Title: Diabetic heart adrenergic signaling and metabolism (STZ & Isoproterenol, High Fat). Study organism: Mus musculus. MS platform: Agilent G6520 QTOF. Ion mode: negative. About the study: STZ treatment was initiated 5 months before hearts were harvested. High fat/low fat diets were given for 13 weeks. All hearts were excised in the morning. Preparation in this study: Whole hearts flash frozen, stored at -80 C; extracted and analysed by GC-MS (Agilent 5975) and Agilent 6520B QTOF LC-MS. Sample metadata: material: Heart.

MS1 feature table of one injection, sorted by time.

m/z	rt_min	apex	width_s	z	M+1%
152.939	23.66	8.5e2	65	-	-
197.958	23.68	9.5e2	97	-	-
233.043	23.70	1.2e3	14	-	-
247.043	23.73	1.2e3	6	-	-
366.993	23.75	1.1e3	8	-	-
434.296	23.75	7.4e2	37	-	-
967.003	23.75	6.9e2	152	-	-
235.927	23.76	6.9e2	8	-	-
438.950	23.78	8.3e2	13	-	-
376.944	23.78	7.1e2	10	-	-
366.988	23.80	1.4e3	10	-	-
398.955	23.80	1.3e3	11	-	-
489.281	23.81	9.1e2	37	-	-
275.108	23.81	9.0e2	71	-	-
398.861	23.85	1.3e3	11	-	-
273.883	23.85	1.1e3	34	-	-
134.971	23.86	6.8e2	44	-	-
691.977	23.90	7.5e2	54	-	-
195.910	23.90	7.4e2	12	-	-
398.866	23.93	1.3e3	16	-	-
192.070	23.93	7.0e2	29	-	-
316.884	23.95	7.1e2	22	-	-
313.909	23.96	9.5e2	34	-	-
208.072	23.96	7.8e2	37	-	-
442.870	23.98	1.1e3	115	-	-
247.047	23.98	1.1e3	22	-	-
332.918	23.98	8.1e2	11	-	-
255.234	23.98	7.3e2	33	-	-
503.282	24.00	7.1e2	18	-	-
365.890	24.01	8.5e2	58	-	-
500.839	24.03	1.0e3	185	-	-
177.041	24.06	6.9e2	16	-	-
209.935	24.08	1.1e3	52	-	-
289.911	24.08	1.0e3	32	-	-
216.916	24.08	9.2e2	23	-	-
138.939	24.11	1.2e3	11	-	-
489.277	24.11	9.6e2	44	-	-
137.937	24.13	7.5e2	56	-	-
447.279	24.13	7.3e2	27	-	-
235.923	24.13	6.8e2	20	-	-
289.908	24.16	1.1e3	18	-	-
254.957	24.18	8.4e2	16	-	-
503.277	24.20	7.3e2	10	-	-
317.885	24.20	7.1e2	10	-	-
318.149	24.21	6.8e2	30	-	-
276.933	24.23	1.2e3	22	-	-
408.284	24.23	7.4e2	30	-	-
283.265	24.26	7.4e2	34	-	-
338.994	24.29	1.2e3	17	-	-
176.918	24.29	8.1e2	12	-	-
275.223	24.31	7.1e2	16	-	-
461.272	24.33	1.4e3	71	-	-
439.877	24.34	1.0e3	74	-	-
268.902	24.36	1.0e3	64	-	-
503.285	24.36	7.5e2	8	-	-
173.077	24.36	7.0e2	58	-	-
330.921	24.38	1.4e3	8	-	-
370.874	24.38	1.2e3	6	-	-
350.864	24.38	1.2e3	8	-	-
289.912	24.38	1.1e3	15	-	-
365.894	24.39	8.1e2	54	-	-
518.850	24.41	1.1e3	114	1	49
463.271	24.41	7.5e2	24	-	-
235.923	24.41	7.4e2	44	-	-
380.906	24.43	1.2e3	104	-	-
138.940	24.43	1.1e3	45	-	-
318.887	24.44	1.3e3	212	-	-
253.020	24.44	8.3e2	21	-	-
313.911	24.46	9.7e2	6	-	-
332.912	24.46	7.9e2	8	-	-
489.285	24.46	7.9e2	9	-	-
209.937	24.48	1.1e3	10	-	-
447.276	24.48	7.3e2	22	-	-
316.883	24.48	7.0e2	7	-	-
191.022	24.49	9.5e2	22	-	-
216.917	24.49	8.3e2	31	-	-
254.962	24.53	7.9e2	22	-	-
255.234	24.56	8.2e2	20	-	-
441.874	24.58	7.2e2	67	-	-
233.045	24.61	1.3e3	28	-	-
134.896	24.61	8.5e2	35	-	-
247.046	24.63	1.1e3	22	-	-
152.940	24.64	7.7e2	22	-	-
276.932	24.66	1.3e3	17	-	-
289.913	24.66	1.1e3	11	-	-
332.913	24.66	7.1e2	23	-	-
850.127	24.69	1.2e3	15	1	36
424.562	24.69	8.4e2	13	-	-
691.977	24.69	8.2e2	119	-	-
366.893	24.71	1.4e3	12	-	-
518.849	24.71	1.0e3	28	-	-
254.959	24.71	7.5e2	9	-	-
141.017	24.71	6.8e2	53	-	-
290.905	24.73	1.0e3	30	-	-
253.018	24.73	9.2e2	12	-	-
177.042	24.74	7.6e2	13	-	-
255.234	24.74	7.5e2	107	-	-
316.885	24.76	8.5e2	41	-	-
134.975	24.76	7.5e2	7	-	-
463.272	24.78	7.1e2	6	-	-
388.053	24.81	8.6e2	17	-	-
362.051	24.81	8.4e2	12	-	-
541.979	24.81	8.0e2	14	-	-
541.974	24.83	1.1e3	9	-	-
158.926	24.83	9.5e2	16	-	-
176.980	24.83	8.5e2	53	-	-
828.991	24.83	7.2e2	97	-	-
485.983	24.84	1.5e3	12	-	-
798.091	24.84	9.8e2	19	-	-
693.973	24.84	6.8e2	45	-	-
959.975	24.86	9.2e2	104	-	-
275.222	24.86	8.6e2	31	-	-
545.990	24.86	8.3e2	17	-	-
191.021	24.88	1.1e3	34	-	-
489.275	24.88	8.3e2	15	-	-
424.009	24.88	8.0e2	17	-	-
535.811	24.89	1.2e3	27	-	-
275.107	24.89	9.2e2	67	-	-
597.970	24.89	8.6e2	12	-	-
325.020	24.89	7.2e2	38	-	-
476.843	24.91	9.5e2	18	-	-
426.023	24.91	7.5e2	12	-	-
350.861	24.93	1.6e3	113	-	-
230.918	24.93	1.4e3	49	-	-
457.835	24.93	8.4e2	25	-	-
521.969	24.93	6.8e2	8	-	-
578.818	24.94	1.3e3	40	1	51
293.894	24.94	1.2e3	6	-	-
265.009	24.94	1.1e3	19	-	-
407.548	24.94	9.9e2	16	-	-
176.927	24.94	9.3e2	9	-	-
176.896	24.94	9.1e2	15	-	-
638.782	24.94	7.3e2	16	-	-
673.066	24.96	9.8e2	13	-	-
511.523	24.96	8.4e2	10	-	-
336.027	24.96	8.2e2	7	-	-
325.024	24.96	7.6e2	13	-	-
728.154	24.97	1.3e3	14	1	32
511.517	24.97	1.0e3	10	2	56
461.057	24.97	7.3e2	10	-	-
408.035	24.97	6.8e2	8	-	-
473.848	24.99	1.1e3	27	-	-
407.552	24.99	1.1e3	10	-	-
850.081	24.99	9.5e2	7	-	-
868.051	24.99	8.8e2	14	-	-
502.516	24.99	7.1e2	6	-	-
514.949	25.01	1.4e3	29	-	-
382.552	25.01	1.3e3	14	-	-
314.909	25.01	1.2e3	13	-	-
536.807	25.01	1.1e3	25	-	-
453.536	25.01	1.0e3	14	2	45
336.031	25.01	9.6e2	12	-	-
436.972	25.01	9.3e2	22	-	-
890.059	25.01	7.7e2	12	-	-
253.021	25.02	8.2e2	28	-	-
195.910	25.02	8.1e2	22	-	-
442.868	25.02	7.1e2	4	-	-
264.009	25.04	1.3e3	27	-	-
476.839	25.04	1.3e3	5	-	-
594.777	25.04	1.1e3	25	-	-
372.972	25.04	8.9e2	39	-	-
192.072	25.04	7.0e2	20	-	-
247.049	25.06	1.3e3	16	-	-
1122.021	25.06	7.9e2	79	-	-
289.911	25.07	7.2e2	13	-	-
828.984	25.09	8.9e2	16	-	-
533.814	25.09	8.3e2	31	-	-
766.110	25.09	8.1e2	14	-	-
176.981	25.12	7.0e2	10	-	-
120.038	25.16	7.1e2	69	-	-
380.905	25.17	1.2e3	12	1	32
461.269	25.17	1.0e3	12	-	-
366.891	25.21	1.5e3	24	-	-
449.290	25.21	1.1e3	50	-	-
177.041	25.21	8.3e2	10	-	-
197.958	25.21	7.7e2	29	-	-
293.893	25.24	1.4e3	35	-	-
461.277	25.24	1.0e3	13	-	-
294.891	25.27	1.5e3	205	-	-
260.920	25.27	1.5e3	25	-	-
173.077	25.31	8.5e2	55	-	-
477.265	25.31	7.4e2	10	-	-
1122.018	25.32	9.0e2	84	-	-
290.904	25.32	7.7e2	30	-	-
313.909	25.34	1.0e3	63	-	-
137.938	25.34	1.0e3	58	-	-
316.887	25.34	8.1e2	6	-	-
176.980	25.34	7.3e2	17	-	-
233.046	25.36	1.3e3	25	-	-
356.998	25.36	8.5e2	14	-	-
138.940	25.37	8.4e2	38	-	-
254.960	25.37	7.1e2	14	-	-
230.918	25.39	1.5e3	32	-	-
195.909	25.39	7.9e2	18	-	-
289.914	25.41	9.1e2	21	-	-
275.221	25.41	8.5e2	78	-	-
372.972	25.42	8.6e2	37	-	-
98.953	25.42	7.1e2	95	-	-
233.039	25.47	1.4e3	7	-	-
966.999	25.49	6.8e2	55	-	-
